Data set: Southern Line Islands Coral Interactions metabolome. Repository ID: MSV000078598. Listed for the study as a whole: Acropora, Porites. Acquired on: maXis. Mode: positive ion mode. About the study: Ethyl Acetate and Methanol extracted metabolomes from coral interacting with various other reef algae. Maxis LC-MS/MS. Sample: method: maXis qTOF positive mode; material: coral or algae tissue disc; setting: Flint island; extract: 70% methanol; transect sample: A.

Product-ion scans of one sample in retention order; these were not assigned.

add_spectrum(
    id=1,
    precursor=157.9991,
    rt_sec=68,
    peak_list={88.9571: 42, 97.9588: 76, 106.9922: 78, 107.9971: 42, 113.0629: 50, 115.9670: 48, 116.9777: 30, 117.9938: 32, 124.9748: 100, 125.9725: 39, 128.9522: 41, 130.9648: 34, 133.9814: 39, 134.9420: 39, 140.9472: 25, 142.9795: 36, 143.9833: 42, 154.9883: 37}
)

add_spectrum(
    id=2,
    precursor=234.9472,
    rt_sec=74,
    peak_list={115.9682: 48, 132.9541: 41, 134.9469: 40, 164.0984: 46, 171.1329: 55, 176.9012: 52, 179.0707: 40, 181.9185: 39, 183.9133: 45, 192.9314: 48, 195.9678: 48, 196.9637: 54, 198.9304: 40, 205.9297: 42, 214.9114: 47, 217.8744: 43, 217.9479: 42, 234.9504: 100}
)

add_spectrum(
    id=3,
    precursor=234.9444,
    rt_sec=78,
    peak_list={105.0678: 58, 115.9660: 53, 122.9660: 42, 134.9028: 46, 138.9646: 53, 142.0126: 42, 148.9089: 43, 150.9170: 48, 151.0124: 65, 167.9195: 44, 168.0433: 48, 168.9243: 41, 171.9332: 47, 191.9401: 55, 198.9285: 100, 208.9253: 46, 216.9402: 45, 234.9467: 42}
)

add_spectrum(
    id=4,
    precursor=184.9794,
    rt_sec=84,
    peak_list={85.9567: 26, 97.9637: 48, 98.9622: 78, 100.9581: 47, 106.9664: 65, 115.9681: 38, 118.9666: 44, 120.9537: 51, 126.9685: 100, 127.8922: 40, 128.9432: 45, 130.9491: 38, 133.9740: 66, 136.9518: 49, 138.9647: 44, 140.9567: 51, 146.9673: 53, 168.9682: 30}
)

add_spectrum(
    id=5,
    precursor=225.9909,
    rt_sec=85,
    peak_list={100.9580: 34, 114.9565: 39, 120.9543: 31, 121.1058: 36, 126.9670: 100, 132.9012: 39, 134.9443: 40, 136.9238: 36, 138.9669: 77, 148.9428: 47, 156.9785: 88, 166.9623: 35, 169.1027: 19, 184.9727: 35, 185.9676: 29, 197.9285: 30, 209.9333: 30, 223.8790: 22}
)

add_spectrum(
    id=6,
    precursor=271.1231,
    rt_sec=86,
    peak_list={72.0034: 29, 116.0474: 88, 118.9688: 92, 136.9238: 71, 156.9682: 92, 170.9480: 100, 171.1094: 47, 173.8961: 69, 182.9938: 67, 210.9410: 92, 216.9351: 75, 218.9332: 98, 218.9597: 73, 227.1490: 59, 231.0291: 100, 255.9069: 31}
)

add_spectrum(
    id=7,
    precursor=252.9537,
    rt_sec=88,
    peak_list={102.9485: 21, 134.9512: 17, 138.9645: 19, 144.9090: 23, 165.9003: 22, 167.0667: 22, 174.9843: 20, 186.9296: 23, 191.9372: 21, 196.9105: 26, 198.9281: 48, 199.9382: 20, 200.9196: 22, 208.9162: 20, 211.8988: 26, 212.9112: 18, 217.9420: 19, 234.9519: 100}
)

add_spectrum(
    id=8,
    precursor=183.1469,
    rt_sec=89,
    peak_list={88.9515: 39, 98.9625: 31, 104.9575: 25, 106.9633: 35, 114.9543: 42, 116.9735: 28, 118.9370: 46, 120.9538: 100, 123.0763: 35, 124.9715: 32, 126.9676: 32, 127.9731: 26, 130.9488: 34, 138.9624: 37, 154.9932: 28, 156.9644: 31, 162.8818: 29, 170.9687: 34}
)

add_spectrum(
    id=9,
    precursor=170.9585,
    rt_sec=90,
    peak_list={116.9302: 65, 120.9262: 29, 124.9737: 29, 134.9434: 100, 136.0238: 8, 136.9330: 18, 152.9581: 8}
)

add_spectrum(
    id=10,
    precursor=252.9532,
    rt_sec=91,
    peak_list={71.0322: 28, 98.0484: 21, 119.0883: 25, 153.0961: 22, 156.9197: 32, 158.9232: 23, 178.9269: 29, 180.9159: 22, 196.9051: 25, 198.9347: 100, 199.9274: 25, 209.9508: 35, 216.9292: 25, 218.9952: 29, 234.9520: 60, 235.9337: 40, 238.8790: 29, 252.9545: 45}
)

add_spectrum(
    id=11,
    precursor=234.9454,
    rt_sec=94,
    peak_list={105.9530: 30, 107.0581: 37, 114.0959: 35, 120.9503: 37, 131.0719: 34, 134.9420: 45, 136.9223: 42, 153.9592: 39, 154.1198: 44, 166.9561: 30, 167.9064: 30, 181.9345: 37, 182.9803: 43, 196.9440: 30, 198.9311: 100, 210.8456: 37, 216.9417: 41, 218.9390: 31}
)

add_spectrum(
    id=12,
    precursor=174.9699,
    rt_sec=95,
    peak_list={97.9598: 41, 102.0579: 39, 116.9799: 34, 120.9541: 69, 122.9475: 32, 130.0759: 26, 134.9398: 26, 136.9495: 46, 138.9524: 76, 140.9646: 36, 143.0630: 31, 148.9527: 35, 152.9460: 49, 156.9664: 100, 157.0469: 52, 157.9637: 33, 168.9657: 41, 172.9657: 52}
)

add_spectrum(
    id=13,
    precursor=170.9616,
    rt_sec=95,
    peak_list={110.7365: 30, 116.9318: 100, 134.9434: 61}
)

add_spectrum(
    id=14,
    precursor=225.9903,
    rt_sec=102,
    peak_list={54.9874: 38, 98.9650: 31, 104.9596: 53, 105.0371: 44, 114.9543: 33, 116.9697: 62, 120.9533: 100, 126.9642: 64, 144.9577: 47, 146.8418: 35, 148.9453: 39, 164.8718: 35, 166.9664: 35, 179.7851: 46, 184.9694: 40, 198.9154: 48, 200.8825: 34, 214.9112: 35}
)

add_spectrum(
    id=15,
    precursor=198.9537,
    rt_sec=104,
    peak_list={106.9922: 29, 117.9852: 31, 122.9489: 30, 134.9443: 32, 136.9401: 23, 138.8989: 25, 138.9551: 53, 139.9546: 42, 140.9708: 35, 141.1694: 22, 141.9556: 26, 156.9664: 58, 158.9692: 30, 159.9762: 24, 165.0840: 22, 174.9699: 100, 174.9897: 66, 178.0758: 26}
)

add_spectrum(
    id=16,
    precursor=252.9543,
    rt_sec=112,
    peak_list={128.0947: 21, 131.0194: 25, 150.9583: 24, 167.1180: 26, 175.9756: 24, 178.9532: 22, 192.9427: 33, 194.9601: 23, 198.9333: 54, 204.8882: 27, 210.9495: 39, 212.9663: 25, 216.9381: 26, 217.9416: 23, 229.9139: 27, 234.9511: 100, 236.9445: 26, 242.9069: 26}
)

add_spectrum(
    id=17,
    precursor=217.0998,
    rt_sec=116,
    peak_list={92.9009: 26, 94.8971: 34, 116.9304: 52, 122.9109: 48, 137.9225: 27, 140.9118: 44, 164.1443: 35, 165.9342: 45, 174.9687: 100, 176.9891: 49, 186.9282: 41, 194.9048: 27}
)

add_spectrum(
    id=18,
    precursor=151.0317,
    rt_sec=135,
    peak_list={94.8971: 36, 109.0339: 60, 116.9287: 35, 128.9862: 35, 134.9405: 100, 137.9739: 34}
)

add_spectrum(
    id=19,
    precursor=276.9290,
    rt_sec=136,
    peak_list={123.0475: 62, 134.9650: 41, 136.9283: 47, 152.9457: 39, 154.9647: 44, 169.0017: 40, 182.9371: 44, 183.0314: 49, 191.0750: 48, 193.9110: 43, 195.9034: 44, 198.9237: 37, 207.9107: 48, 216.9467: 84, 225.2628: 53, 230.9382: 40, 234.9500: 100, 241.0029: 54}
)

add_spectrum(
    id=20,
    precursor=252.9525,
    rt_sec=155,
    peak_list={105.0798: 27, 114.9585: 25, 142.0314: 42, 176.9751: 31, 180.9182: 25, 184.9752: 28, 198.9264: 79, 200.9447: 37, 201.9359: 30, 212.9663: 27, 216.9436: 50, 217.9446: 37, 218.9359: 27, 228.9973: 26, 234.9493: 100, 235.0396: 31, 236.9529: 34, 237.8952: 31}
)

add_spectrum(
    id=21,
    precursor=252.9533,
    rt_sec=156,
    peak_list={76.0670: 32, 156.8847: 33, 158.9431: 40, 160.9367: 35, 180.9184: 37, 196.0707: 34, 198.9210: 100, 198.9631: 33, 216.9321: 85, 217.9300: 34, 218.9184: 35, 219.9297: 60, 232.9572: 35, 234.9498: 58, 235.9402: 44, 236.9600: 42, 239.9320: 70, 252.9530: 35}
)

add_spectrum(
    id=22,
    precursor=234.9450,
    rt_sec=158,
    peak_list={115.9701: 52, 120.9415: 44, 132.9493: 49, 134.9419: 61, 138.9597: 55, 151.9970: 35, 158.9154: 55, 164.9662: 100, 165.9673: 35, 168.9628: 41, 168.9809: 60, 180.9156: 64, 188.9323: 39, 198.9293: 60, 200.9304: 39, 207.9336: 45, 208.9250: 45, 216.9379: 44}
)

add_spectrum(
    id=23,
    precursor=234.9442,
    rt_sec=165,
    peak_list={100.9669: 77, 130.9216: 59, 133.0366: 59, 138.9646: 49, 150.9658: 59, 156.9720: 42, 161.9585: 45, 162.9250: 64, 164.9740: 45, 172.9237: 50, 173.0153: 64, 173.9328: 58, 184.9700: 56, 198.9289: 49, 198.9491: 51, 200.9219: 47, 212.9316: 100, 232.9663: 45}
)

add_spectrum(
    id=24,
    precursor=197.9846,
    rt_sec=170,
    peak_list={104.9616: 23, 116.9755: 15, 118.9361: 21, 120.9656: 20, 121.1014: 16, 134.9398: 21, 138.9503: 72, 139.9481: 23, 140.9603: 16, 141.9509: 19, 150.9546: 20, 156.9614: 63, 157.9592: 20, 158.9697: 26, 174.9752: 100, 176.9831: 16, 192.9893: 19, 194.0941: 19}
)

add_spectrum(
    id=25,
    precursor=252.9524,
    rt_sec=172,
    peak_list={115.9660: 27, 125.0807: 29, 149.1325: 32, 160.8914: 29, 164.9793: 31, 184.9864: 31, 187.0958: 48, 193.9058: 34, 198.9252: 100, 200.9503: 41, 208.9368: 31, 216.9359: 27, 217.9420: 31, 218.9255: 36, 234.9149: 29, 234.9516: 81, 235.9624: 29, 236.9541: 32}
)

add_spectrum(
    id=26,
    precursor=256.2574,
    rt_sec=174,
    peak_list={111.1158: 31, 121.1058: 30, 138.9645: 40, 171.1120: 40, 176.9646: 48, 184.9727: 44, 185.9241: 100, 198.9194: 53, 200.9229: 73, 200.9473: 43, 210.9467: 32, 213.9261: 48, 216.9175: 36, 218.8948: 46, 218.9272: 51, 220.9699: 50, 235.9509: 33, 236.9477: 42}
)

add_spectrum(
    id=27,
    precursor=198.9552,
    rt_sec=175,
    peak_list={72.8843: 37, 112.0092: 41, 115.9637: 48, 116.9755: 35, 120.9506: 33, 121.0992: 45, 122.9504: 49, 126.9372: 64, 136.9213: 40, 137.9784: 43, 138.9532: 40, 139.9557: 55, 156.9643: 100, 157.9634: 41, 158.9770: 76, 174.9755: 96, 176.9865: 54, 192.9781: 35}
)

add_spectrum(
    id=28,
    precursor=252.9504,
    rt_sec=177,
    peak_list={104.9615: 28, 130.0052: 33, 142.9246: 35, 147.0805: 28, 164.9636: 31, 167.9165: 28, 172.9705: 32, 187.0654: 38, 189.9320: 29, 198.9302: 93, 200.9227: 38, 208.9220: 32, 214.9488: 29, 216.9382: 61, 217.9349: 38, 223.9263: 41, 234.9503: 100, 249.8360: 30}
)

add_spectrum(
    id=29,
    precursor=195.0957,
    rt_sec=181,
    peak_list={116.9324: 26, 120.9397: 36, 134.9418: 29, 136.8677: 26, 138.9513: 87, 140.9612: 27, 142.9247: 41, 146.9719: 40, 147.0829: 27, 152.9530: 36, 154.9460: 32, 156.9661: 100, 160.9038: 27, 168.9188: 33, 174.9698: 33}
)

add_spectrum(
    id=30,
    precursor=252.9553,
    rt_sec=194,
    peak_list={119.0836: 35, 120.9545: 35, 140.9233: 31, 160.9264: 30, 163.0416: 37, 165.8980: 36, 193.9524: 49, 198.2503: 44, 198.9320: 100, 208.9277: 33, 212.9680: 42, 213.9868: 35, 215.8689: 34, 216.9388: 100, 218.9210: 40, 234.9505: 66, 235.9460: 37, 236.9320: 31}
)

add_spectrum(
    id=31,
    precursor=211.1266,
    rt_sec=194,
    peak_list={111.0086: 40, 115.9687: 24, 122.9503: 41, 133.9793: 100, 134.9348: 42, 140.9540: 34, 141.0698: 49, 146.9550: 47, 152.9505: 22, 156.9767: 35, 164.9789: 51, 176.9882: 39, 178.9318: 33, 183.9992: 44, 184.9670: 28}
)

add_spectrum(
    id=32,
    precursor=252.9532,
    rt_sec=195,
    peak_list={111.0863: 28, 116.9345: 21, 137.9316: 25, 140.9163: 23, 154.9931: 17, 156.9768: 22, 183.9210: 21, 191.9261: 26, 198.9302: 19, 199.8849: 25, 199.9277: 21, 200.9129: 20, 200.9415: 21, 216.9426: 100, 217.9401: 19, 219.9295: 21, 234.9418: 66, 240.9472: 29}
)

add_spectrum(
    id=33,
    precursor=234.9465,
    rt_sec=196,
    peak_list={97.0614: 32, 120.9481: 27, 128.9409: 41, 134.9373: 37, 138.9645: 34, 138.9833: 39, 141.0062: 35, 156.9744: 27, 173.9984: 19, 174.9843: 26, 180.9264: 52, 182.9318: 25, 183.9508: 49, 196.9188: 36, 198.9322: 28, 216.9410: 41, 226.8820: 47, 234.9482: 100}
)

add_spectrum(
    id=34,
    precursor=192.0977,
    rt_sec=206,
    peak_list={106.0668: 47, 106.0840: 38, 107.0711: 79, 116.9341: 39, 131.0718: 48, 134.0613: 100, 134.9418: 34, 135.0623: 45, 135.9425: 38, 138.0625: 41, 139.0700: 40, 139.9540: 48, 148.0792: 52, 149.0860: 37, 150.0928: 61, 151.0977: 42, 164.0697: 42, 181.0769: 34}
)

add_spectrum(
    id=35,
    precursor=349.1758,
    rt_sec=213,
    peak_list={143.0434: 19, 195.9280: 17, 196.1370: 22, 218.9678: 17, 229.1264: 22, 230.9316: 17, 231.8975: 33, 238.8750: 15, 253.0295: 8, 276.0906: 23, 300.8957: 20, 301.1305: 17, 329.1719: 20, 349.1810: 100}
)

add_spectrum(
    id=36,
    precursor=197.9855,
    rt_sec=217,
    peak_list={106.9943: 23, 110.0108: 21, 116.9325: 25, 116.9747: 28, 120.9518: 37, 122.9483: 21, 123.9479: 21, 131.0856: 25, 138.9521: 42, 140.9591: 25, 155.0726: 24, 156.8698: 22, 156.9637: 100, 158.9673: 22, 174.9762: 29, 175.9811: 26, 182.9454: 21, 192.9849: 30}
)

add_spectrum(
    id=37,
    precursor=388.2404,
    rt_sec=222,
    peak_list={111.1053: 43, 124.0587: 32, 149.0217: 100, 154.9436: 38, 165.0942: 63, 178.1236: 38, 205.1335: 45, 206.1332: 53, 282.8793: 45, 295.8905: 35, 304.8384: 34, 308.8899: 45, 311.8775: 41, 314.8477: 40, 323.2234: 40, 334.8558: 41, 343.2116: 36, 366.1683: 43}
)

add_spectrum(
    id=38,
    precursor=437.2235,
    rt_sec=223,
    peak_list={164.9151: 72, 282.9495: 100, 288.8693: 56, 297.2202: 86, 328.9018: 34, 331.1798: 76, 344.1634: 72, 347.1534: 30, 349.8584: 76, 354.8499: 58, 355.8404: 68, 357.8670: 94, 361.2714: 54, 361.8542: 96, 378.8770: 58, 414.8499: 50, 423.0467: 74, 435.2470: 88}
)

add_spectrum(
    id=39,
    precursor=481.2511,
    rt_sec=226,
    peak_list={148.9282: 31, 273.1458: 33, 335.9748: 37, 359.4239: 8, 361.1050: 11, 375.2196: 36, 377.8195: 25, 401.8790: 37, 407.0346: 24, 449.1973: 23, 479.2599: 11, 481.2579: 100}
)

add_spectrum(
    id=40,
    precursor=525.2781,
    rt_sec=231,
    peak_list={229.1513: 78, 255.9802: 56, 292.8412: 55, 313.0775: 62, 334.8961: 53, 342.8615: 69, 351.9691: 60, 372.3109: 85, 380.8546: 58, 387.0479: 55, 404.0329: 64, 410.8588: 69, 415.8362: 62, 454.2954: 62, 466.7933: 60, 467.1632: 65, 482.8400: 100, 493.0931: 60}
)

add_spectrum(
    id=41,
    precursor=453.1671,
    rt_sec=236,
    peak_list={263.1160: 35, 264.1271: 10, 277.1312: 12, 278.1345: 10, 292.1419: 15, 293.1520: 8, 298.9383: 9, 319.1440: 12, 321.1231: 100, 322.1260: 22, 338.1515: 21, 339.1517: 9, 401.1111: 8, 408.1597: 24, 409.1497: 10, 425.1847: 11, 436.1550: 8, 451.2511: 21}
)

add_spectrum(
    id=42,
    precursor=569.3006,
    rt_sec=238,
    peak_list={133.0869: 79, 210.0194: 74, 239.0906: 65, 327.0594: 84, 332.9276: 63, 356.3132: 79, 358.8689: 74, 366.3200: 74, 404.0119: 100, 407.7733: 92, 413.0474: 63, 420.1037: 63, 441.3804: 85, 441.7945: 77, 475.1720: 65, 532.8173: 73, 567.2110: 84, 567.4786: 69}
)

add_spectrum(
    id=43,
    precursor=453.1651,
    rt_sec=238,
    peak_list={137.1005: 18, 246.0904: 16, 251.1159: 21, 263.1187: 46, 265.1313: 24, 273.1553: 18, 277.1360: 51, 285.1026: 16, 292.1431: 20, 293.1432: 24, 321.1230: 100, 322.1264: 35, 338.1461: 24, 350.9907: 17, 352.1550: 17, 409.1893: 18, 425.1835: 19, 451.2466: 30}
)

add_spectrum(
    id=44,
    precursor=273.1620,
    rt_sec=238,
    peak_list={136.9188: 30, 149.8914: 26, 156.8943: 28, 159.0733: 24, 172.9050: 43, 177.9161: 27, 182.0791: 29, 184.1073: 34, 185.1196: 100, 189.1509: 29, 200.1022: 57, 200.9497: 24, 210.9290: 26, 212.1042: 24, 234.9557: 27, 244.9739: 34, 254.1518: 25, 256.1638: 44}
)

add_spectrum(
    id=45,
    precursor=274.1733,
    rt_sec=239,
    peak_list={128.9860: 26, 134.9385: 19, 140.1094: 18, 142.8842: 27, 147.1240: 18, 171.1066: 22, 181.1378: 18, 184.1164: 30, 185.1206: 100, 186.1239: 19, 187.1254: 37, 196.9187: 18, 198.9254: 33, 200.1156: 26, 234.9492: 21, 244.9461: 21, 256.1735: 26, 268.7033: 26}
)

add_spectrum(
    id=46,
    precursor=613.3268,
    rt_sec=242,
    peak_list={264.0741: 96, 280.8807: 69, 335.1871: 63, 353.9131: 92, 389.0234: 55, 406.8658: 100, 409.9429: 71, 421.9501: 75, 429.8077: 77, 433.4094: 55, 468.6824: 100, 484.8314: 86, 492.4252: 77, 496.7422: 61, 528.7870: 67, 585.0886: 57, 606.0522: 65, 610.4014: 77}
)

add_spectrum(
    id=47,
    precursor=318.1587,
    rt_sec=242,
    peak_list={121.0641: 39, 146.0949: 35, 157.0641: 45, 170.9608: 29, 175.0658: 43, 175.1290: 35, 178.1167: 94, 180.9530: 39, 197.1282: 53, 205.0876: 41, 205.1318: 100, 206.1264: 34, 255.9926: 39, 260.9138: 39, 269.9347: 39, 297.9137: 50, 315.9326: 34, 316.1484: 36}
)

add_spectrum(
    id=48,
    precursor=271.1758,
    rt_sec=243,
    peak_list={124.8468: 28, 131.0672: 33, 134.1085: 28, 168.0843: 33, 182.9371: 33, 183.0984: 34, 184.1129: 67, 185.1183: 84, 185.9673: 42, 196.1123: 51, 198.1242: 100, 201.0826: 30, 212.1445: 51, 215.9481: 44, 227.1622: 47, 228.1818: 32, 254.1552: 28, 255.1494: 34}
)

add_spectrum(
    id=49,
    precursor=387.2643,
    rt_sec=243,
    peak_list={134.9418: 19, 167.0871: 18, 178.1231: 83, 179.1290: 17, 184.1532: 17, 196.1290: 16, 205.1308: 100, 206.1310: 18, 209.1120: 19, 235.9956: 19, 239.9380: 22, 245.8878: 25, 276.8689: 22, 320.8907: 16, 323.2553: 26, 329.0822: 21, 343.2408: 16, 353.9880: 16}
)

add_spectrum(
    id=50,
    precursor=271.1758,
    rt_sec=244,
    peak_list={116.9365: 39, 146.0971: 36, 165.0656: 39, 176.9404: 49, 184.1097: 38, 185.1209: 79, 186.1299: 38, 190.8931: 51, 190.9398: 44, 191.9478: 44, 198.1272: 100, 199.1311: 39, 203.0259: 39, 205.9176: 40, 212.1420: 41, 213.9197: 41, 226.1655: 39, 254.9010: 34}
)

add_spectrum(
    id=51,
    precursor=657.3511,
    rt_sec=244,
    peak_list={130.0640: 16, 168.0634: 17, 287.1562: 15, 297.1374: 12, 307.1111: 14, 315.1401: 12, 345.2085: 14, 414.1927: 12, 430.7815: 14, 463.7608: 19, 468.8109: 11, 474.8290: 15, 481.1082: 11, 562.7776: 10, 564.7342: 12, 574.4675: 12, 654.4160: 12, 657.3577: 100}
)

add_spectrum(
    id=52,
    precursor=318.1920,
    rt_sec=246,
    peak_list={93.0754: 18, 134.9580: 6, 174.0770: 14, 177.9136: 9, 178.1199: 11, 179.1209: 14, 180.9503: 14, 194.9100: 18, 205.1313: 100, 206.1319: 16, 209.0774: 10, 213.9491: 17, 252.9033: 13, 253.1281: 14, 256.8914: 15, 278.1653: 13, 298.1714: 9, 316.1992: 16}
)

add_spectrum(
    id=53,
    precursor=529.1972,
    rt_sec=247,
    peak_list={210.9237: 19, 249.1102: 24, 263.8772: 23, 265.1346: 20, 277.1317: 19, 321.1224: 100, 322.1247: 26, 331.1150: 21, 331.1765: 19, 338.1484: 41, 377.1462: 17, 396.0273: 23, 413.2303: 20, 426.9370: 18, 452.8498: 19, 457.8318: 21, 484.1874: 23, 484.2230: 19}
)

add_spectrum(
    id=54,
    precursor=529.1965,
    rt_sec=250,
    peak_list={136.0755: 21, 248.1020: 4, 277.1364: 9, 292.1453: 13, 321.1239: 100, 322.1254: 19, 323.1269: 8, 338.1496: 30, 339.1486: 6, 395.1709: 9, 428.2003: 4, 455.2020: 7, 456.1928: 7, 484.1837: 17, 485.1877: 5, 495.1652: 8, 501.2134: 7, 502.2198: 5}
)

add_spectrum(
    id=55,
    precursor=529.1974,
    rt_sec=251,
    peak_list={136.0741: 28, 248.1036: 8, 260.1027: 6, 263.1141: 11, 277.1367: 9, 292.1463: 7, 321.1226: 100, 322.1258: 12, 338.1483: 21, 339.1506: 9, 395.1827: 6, 439.1625: 7, 440.1903: 9, 456.1862: 5, 484.1882: 26, 485.1946: 7, 496.1554: 7, 501.2109: 8}
)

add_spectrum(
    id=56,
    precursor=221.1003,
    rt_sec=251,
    peak_list={96.9926: 35, 97.0083: 40, 109.0606: 44, 121.1077: 49, 131.0009: 34, 134.9423: 53, 138.1278: 36, 139.0440: 62, 154.9358: 32, 158.0482: 38, 167.0354: 29, 169.0479: 33, 171.0647: 33, 190.0388: 33, 194.0992: 30, 195.0821: 30, 212.0945: 100, 218.0441: 29}
)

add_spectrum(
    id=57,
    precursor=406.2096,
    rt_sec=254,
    peak_list={143.0172: 58, 179.1446: 57, 187.1142: 55, 193.0689: 50, 229.9949: 43, 252.9915: 51, 265.1550: 54, 283.1833: 55, 293.1264: 59, 328.9661: 53, 339.2178: 43, 348.4072: 49, 374.7639: 58, 385.9631: 65, 390.2288: 46, 403.2118: 100, 403.2404: 57, 403.7076: 57}
)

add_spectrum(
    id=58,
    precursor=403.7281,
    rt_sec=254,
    peak_list={103.0614: 57, 121.1011: 66, 124.0783: 62, 135.1174: 61, 144.0694: 70, 164.0800: 72, 191.0966: 75, 205.1271: 80, 267.8780: 59, 274.0769: 66, 294.8840: 79, 295.1131: 74, 314.9634: 72, 337.1534: 70, 343.8968: 100, 348.3664: 87, 367.9329: 89, 381.1991: 69}
)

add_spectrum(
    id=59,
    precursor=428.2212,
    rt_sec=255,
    peak_list={102.8734: 62, 164.9299: 60, 192.0661: 65, 205.1269: 71, 233.9142: 65, 268.9766: 88, 300.2052: 77, 356.9026: 71, 357.3389: 71, 362.8153: 63, 373.3199: 62, 384.7002: 69, 387.4378: 66, 391.1450: 88, 394.8303: 100, 398.1475: 71, 398.8548: 83, 425.7022: 80}
)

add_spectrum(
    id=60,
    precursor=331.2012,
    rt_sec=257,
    peak_list={159.0330: 63, 177.0859: 50, 181.9742: 67, 182.8963: 54, 185.1157: 69, 213.9400: 50, 219.0975: 60, 219.1181: 53, 224.8921: 49, 227.0523: 60, 237.0757: 54, 238.9366: 49, 242.1934: 57, 269.9211: 61, 273.1485: 51, 278.9189: 100, 305.1365: 64, 317.0899: 53}
)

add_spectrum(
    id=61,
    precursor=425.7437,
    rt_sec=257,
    peak_list={109.0959: 61, 117.0872: 77, 117.9978: 61, 133.0824: 63, 207.1590: 73, 220.0324: 82, 235.1673: 61, 245.1077: 68, 255.0471: 61, 284.8705: 90, 299.2752: 66, 306.8459: 84, 317.1112: 84, 328.9264: 97, 332.3864: 100, 349.6938: 71, 370.9092: 65, 384.8803: 82}
)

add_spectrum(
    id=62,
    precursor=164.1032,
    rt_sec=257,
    peak_list={91.0528: 26, 106.0654: 79, 107.0721: 100, 119.9168: 29, 120.0694: 28, 121.9455: 34, 129.0129: 13, 133.9792: 33, 160.9085: 39}
)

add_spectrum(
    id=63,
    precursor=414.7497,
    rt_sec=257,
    peak_list={87.0654: 44, 111.0064: 47, 121.0266: 45, 131.0715: 57, 141.0531: 47, 166.0926: 58, 266.9341: 63, 301.1369: 50, 310.1076: 45, 317.1644: 48, 326.8936: 47, 353.8562: 45, 360.8735: 45, 370.3651: 65, 375.1994: 45, 394.8742: 62, 412.7275: 71, 413.2025: 100}
)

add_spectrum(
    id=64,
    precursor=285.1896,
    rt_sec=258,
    peak_list={148.0427: 11, 181.7812: 13, 183.1038: 22, 183.1389: 14, 184.1116: 36, 185.1195: 100, 186.0133: 11, 196.2432: 12, 198.1282: 32, 212.1055: 20, 212.1408: 17, 227.1137: 25, 227.1845: 13, 240.1738: 55, 241.1786: 18, 242.0915: 11, 243.1456: 11, 252.9538: 11}
)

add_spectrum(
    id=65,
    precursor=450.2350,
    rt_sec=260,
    peak_list={124.0785: 70, 133.0908: 85, 135.0782: 65, 145.0862: 78, 188.0986: 83, 197.1142: 87, 205.0106: 91, 222.0539: 80, 234.1858: 72, 252.9286: 93, 255.0539: 72, 267.1394: 85, 295.9313: 65, 331.9553: 87, 364.8779: 91, 379.0576: 100, 408.8393: 83, 432.8707: 69}
)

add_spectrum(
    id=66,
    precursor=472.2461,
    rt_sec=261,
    peak_list={166.0879: 78, 221.1504: 75, 365.1521: 73, 367.4034: 92, 382.0167: 73, 384.8735: 69, 386.4135: 69, 387.0751: 83, 396.1777: 81, 397.7957: 83, 400.3842: 80, 403.8806: 81, 412.8985: 83, 446.8425: 78, 467.7525: 100, 469.2431: 80, 469.7576: 97, 470.2655: 97}
)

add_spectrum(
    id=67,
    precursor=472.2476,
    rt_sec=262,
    peak_list={155.0973: 38, 157.0817: 18, 190.1216: 24, 345.2649: 22, 363.3440: 19, 380.9399: 18, 390.8908: 21, 392.8609: 15, 401.0896: 15, 408.8576: 17, 410.1328: 18, 417.2532: 16, 417.3676: 21, 423.8744: 17, 447.3518: 24, 462.4856: 16, 470.2527: 22, 472.2543: 100}
)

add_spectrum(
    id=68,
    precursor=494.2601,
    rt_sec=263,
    peak_list={133.0844: 70, 146.0662: 67, 161.0504: 82, 167.0950: 92, 188.1016: 78, 248.7741: 93, 272.9684: 68, 296.8500: 93, 356.7875: 73, 368.9196: 77, 376.9530: 80, 379.0078: 100, 381.2313: 72, 389.1573: 82, 422.0610: 77, 438.0465: 63, 474.1236: 70, 491.2619: 65}
)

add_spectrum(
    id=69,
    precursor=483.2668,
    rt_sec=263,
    peak_list={124.9916: 25, 133.0840: 27, 144.0750: 100, 177.1156: 29, 325.8949: 23, 363.8412: 24, 367.3425: 29, 388.8961: 26, 392.8411: 23, 398.1611: 22, 411.8275: 32, 412.2760: 46, 427.8216: 33, 430.2911: 31, 443.8394: 26, 445.5014: 27, 461.1383: 22, 461.8524: 25}
)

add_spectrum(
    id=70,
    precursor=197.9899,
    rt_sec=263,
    peak_list={99.0085: 46, 106.9942: 28, 115.0589: 33, 116.0774: 36, 116.9372: 38, 118.9297: 29, 118.9622: 32, 120.9556: 64, 122.9511: 41, 138.9510: 100, 140.9606: 35, 156.9682: 71, 158.9693: 30, 162.9098: 35, 174.9344: 40, 174.9695: 77, 175.9731: 29, 197.9901: 34}
)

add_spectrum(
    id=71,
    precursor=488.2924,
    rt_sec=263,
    peak_list={165.0303: 71, 166.0957: 100, 201.0771: 73, 265.0132: 80, 282.0464: 67, 283.0535: 89, 303.0653: 71, 310.9187: 73, 350.8672: 84, 361.8924: 71, 369.2523: 69, 369.9066: 76, 395.8450: 100, 413.2465: 76, 424.4073: 73, 428.9215: 98, 430.8694: 98, 448.9038: 73}
)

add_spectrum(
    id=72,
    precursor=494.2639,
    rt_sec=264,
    peak_list={102.0719: 23, 124.0793: 33, 133.0854: 52, 166.0854: 23, 175.1003: 23, 177.1077: 24, 210.1179: 28, 221.1416: 22, 233.0970: 24, 238.1042: 23, 345.9421: 32, 366.8925: 28, 383.8318: 25, 388.9807: 23, 399.0592: 24, 432.8394: 23, 456.3339: 34, 494.2689: 100}
)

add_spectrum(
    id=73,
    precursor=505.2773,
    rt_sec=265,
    peak_list={166.0906: 100, 177.1077: 86, 188.1126: 63, 221.1449: 44, 222.1410: 56, 261.1393: 44, 305.1792: 57, 390.9066: 42, 391.2915: 53, 391.7885: 44, 420.8760: 46, 423.9482: 53, 429.9279: 53, 470.5204: 57, 473.3828: 49, 488.8767: 50, 502.2710: 42, 503.2841: 47}
)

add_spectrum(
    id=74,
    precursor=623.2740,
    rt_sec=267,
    peak_list={180.1052: 100, 234.0945: 45, 279.1022: 45, 294.1467: 39, 345.1424: 49, 355.1460: 58, 362.1646: 59, 401.1807: 50, 401.2245: 47, 410.8581: 47, 458.2273: 43, 464.2030: 43, 493.1763: 39, 528.7686: 48, 555.7509: 54, 577.2672: 39, 597.8141: 42, 621.4265: 39}
)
